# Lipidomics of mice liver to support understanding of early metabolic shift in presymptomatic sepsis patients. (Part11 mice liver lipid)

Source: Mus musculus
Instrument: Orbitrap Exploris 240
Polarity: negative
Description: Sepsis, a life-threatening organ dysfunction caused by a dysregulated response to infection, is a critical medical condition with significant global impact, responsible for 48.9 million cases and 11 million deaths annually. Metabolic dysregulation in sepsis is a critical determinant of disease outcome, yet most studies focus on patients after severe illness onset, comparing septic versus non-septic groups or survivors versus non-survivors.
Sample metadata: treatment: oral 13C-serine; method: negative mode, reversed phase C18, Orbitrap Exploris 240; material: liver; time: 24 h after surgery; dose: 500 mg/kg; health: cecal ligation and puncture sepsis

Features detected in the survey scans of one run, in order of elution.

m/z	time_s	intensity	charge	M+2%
1486.085	656	7.7e4	1	61
924.508	656	6.8e4	1	46
543.224	656	6.5e4	-	-
246.965	656	5.8e4	-	-
924.594	657	3.1e5	-	-
1002.454	657	1.5e5	1	29
1076.460	657	9.4e4	1	42
805.535	657	6.4e4	-	-
211.949	657	5.8e4	-	-
1008.470	657	2.2e5	-	-
986.564	657	1.7e5	1	20
904.511	657	1.4e5	1	17
946.501	657	1.3e5	1	-
1070.441	657	1.2e5	-	-
203.087	657	1.1e5	-	-
876.519	657	9.7e4	1	-
1054.551	657	9.0e4	-	-
271.921	657	7.2e4	-	-
946.438	657	7.1e4	-	-
495.244	657	6.3e4	-	-
862.485	658	1.4e5	1	-
512.166	658	9.6e4	-	-
993.584	658	6.3e4	-	-
228.960	659	1.9e5	-	-
492.109	659	1.3e5	1	-
223.840	659	6.7e4	-	-
972.498	659	6.3e4	1	-
259.816	659	6.0e4	-	-
467.189	659	5.8e4	-	-
257.819	659	1.5e5	-	-
565.281	659	8.5e4	-	-
926.600	659	7.2e4	-	-
204.974	660	1.7e5	-	-
254.957	660	1.5e5	-	-
769.557	661	1.9e5	1	-
882.617	661	7.6e4	1	-
842.530	664	6.7e4	-	-
790.596	667	1.8e5	1	-
844.606	672	1.2e5	-	-
805.556	673	1.0e5	1	-
845.609	674	6.4e4	-	-
868.606	675	2.0e5	1	-
804.553	675	1.7e5	-	-
776.559	680	9.5e4	-	-
242.898	680	7.2e4	-	-
978.154	686	5.7e4	-	-
249.978	687	2.8e5	1	-
235.926	687	2.7e5	-	-
217.866	687	2.3e5	-	-
239.949	687	2.3e5	-	-
225.897	687	2.1e5	-	-
229.920	687	2.0e5	-	-
231.918	687	1.3e5	-	-
352.854	687	1.0e5	-	-
227.894	687	7.3e4	-	-
241.946	687	7.0e4	-	-
361.889	687	6.6e4	-	-
252.927	687	6.2e4	-	-
365.884	687	5.7e4	-	-
800.340	693	1.3e5	-	-
780.554	694	2.4e5	1	19
802.338	694	1.3e5	1	35
801.473	695	7.0e4	1	-
502.859	697	1.5e5	1	-
310.870	698	6.8e4	-	-
278.908	698	6.1e4	-	-
486.882	698	5.9e4	-	-
793.558	703	1.6e5	1	-
912.594	703	6.7e4	1	-
792.554	705	3.0e5	-	-
836.541	707	1.2e5	1	21
898.513	708	6.9e4	1	-
218.817	709	7.2e4	-	-
882.622	715	2.0e5	1	-
239.949	716	1.7e5	-	-
225.897	716	1.5e5	-	-
352.853	716	1.2e5	-	-
303.939	716	1.2e5	-	-
361.889	716	1.0e5	-	-
512.166	716	8.4e4	-	-
313.968	716	8.3e4	-	-
367.906	716	8.1e4	-	-
305.936	716	7.9e4	-	-
219.892	716	7.9e4	-	-
221.889	716	7.8e4	-	-
228.846	716	7.6e4	-	-
429.877	716	7.3e4	-	-
299.866	716	6.7e4	-	-
241.946	716	6.6e4	-	-
349.944	716	6.6e4	-	-
225.798	716	6.4e4	-	-
818.531	718	8.2e4	1	-
706.821	718	7.1e4	-	-
804.631	721	1.8e5	1	18
776.559	721	9.8e4	-	-
829.644	722	3.2e5	1	-
906.622	723	1.9e5	1	25
803.628	723	2.9e5	-	-
897.631	723	6.1e4	-	-
848.543	724	7.0e4	1	-
807.595	728	8.4e4	-	-
806.592	730	1.9e5	-	-
378.858	730	6.2e4	-	-
305.917	733	5.9e4	-	-
249.978	734	2.6e5	-	-
766.539	734	2.0e5	1	-
239.949	734	1.9e5	-	-
352.854	734	1.7e5	-	-
830.591	734	1.4e5	1	-
225.897	734	1.2e5	-	-
804.576	734	1.0e5	-	-
313.968	734	8.8e4	-	-
367.907	734	6.5e4	-	-
271.921	734	6.0e4	-	-
418.894	736	6.2e4	-	-
434.872	740	1.3e5	-	-
297.869	743	6.5e4	-	-
554.869	743	6.2e4	-	-
638.834	745	1.1e5	-	-
570.846	748	1.6e5	-	-
316.887	748	7.2e4	-	-
440.889	748	3.1e5	-	-
776.340	750	1.2e5	1	106
1046.125	750	1.2e5	1	61
786.369	750	6.7e4	-	-
726.544	751	1.2e5	-	-
855.659	752	3.3e5	1	37
1035.231	752	3.2e5	1	96
1038.230	752	1.5e5	1	22
822.578	752	1.4e5	1	-
890.565	752	8.0e4	-	-
884.569	752	7.8e4	-	-
705.512	752	6.4e4	-	-
968.580	752	1.6e5	1	17
777.473	752	1.1e5	1	-
1031.555	752	8.3e4	1	-
1055.158	752	6.1e4	1	47
779.342	753	5.9e4	-	-
756.554	754	1.0e5	1	-
1045.128	754	9.0e4	-	-
1098.539	754	8.9e4	-	-
1030.551	754	1.5e5	-	-
1044.127	754	7.9e4	-	-
849.596	754	6.6e4	1	-
962.564	755	2.3e5	1	-
829.643	755	1.3e5	1	21
372.901	756	2.4e5	-	-
248.900	757	1.5e5	-	-
1080.188	761	7.6e4	-	-
560.818	761	5.7e4	-	-
1001.171	763	6.3e4	-	-
1003.170	763	6.3e4	-	-
1082.168	764	9.5e4	1	-
1011.201	764	8.6e4	1	96
1079.186	765	5.9e4	-	-
209.834	767	1.2e5	-	-
794.570	768	3.4e5	-	-
795.573	770	1.8e5	1	-
768.554	773	5.9e4	1	-
600.512	774	6.5e4	1	-
611.544	774	7.1e4	-	-
818.570	776	1.6e5	-	-
610.541	778	1.4e5	-	-
882.622	778	2.3e5	1	-
819.574	779	8.8e4	-	-
1081.173	782	1.4e5	1	65
1001.171	783	9.1e4	-	-
728.559	783	8.2e4	-	-
1003.170	784	9.1e4	1	48
1079.188	784	1.2e5	-	-
1028.194	784	9.6e4	1	74
969.192	784	8.7e4	-	-
965.195	785	2.4e5	-	-
966.195	785	2.3e5	-	-
1002.172	785	7.8e4	-	-
876.146	786	7.9e4	-	-
465.247	786	7.5e4	-	-
339.200	786	2.0e5	-	-
762.369	786	1.5e5	1	79
777.345	786	6.0e4	1	-
753.473	787	3.4e5	1	20
680.515	787	1.3e5	-	-
698.502	787	1.2e5	1	-
748.502	787	8.5e4	-	-
775.347	787	7.3e4	-	-
803.456	787	6.9e4	1	-
797.480	788	1.3e5	1	-
756.336	788	1.3e5	1	-
671.483	788	1.2e5	1	-
512.166	788	7.0e4	-	-
495.244	788	6.0e4	-	-
1117.211	788	5.7e4	-	-
294.953	788	6.5e4	-	-
288.936	789	2.7e5	-	-
507.294	789	8.6e4	-	-
356.923	789	7.4e4	-	-
306.919	789	6.9e4	-	-
594.123	789	6.6e4	-	-
535.288	790	9.7e4	-	-
293.178	790	7.1e4	-	-
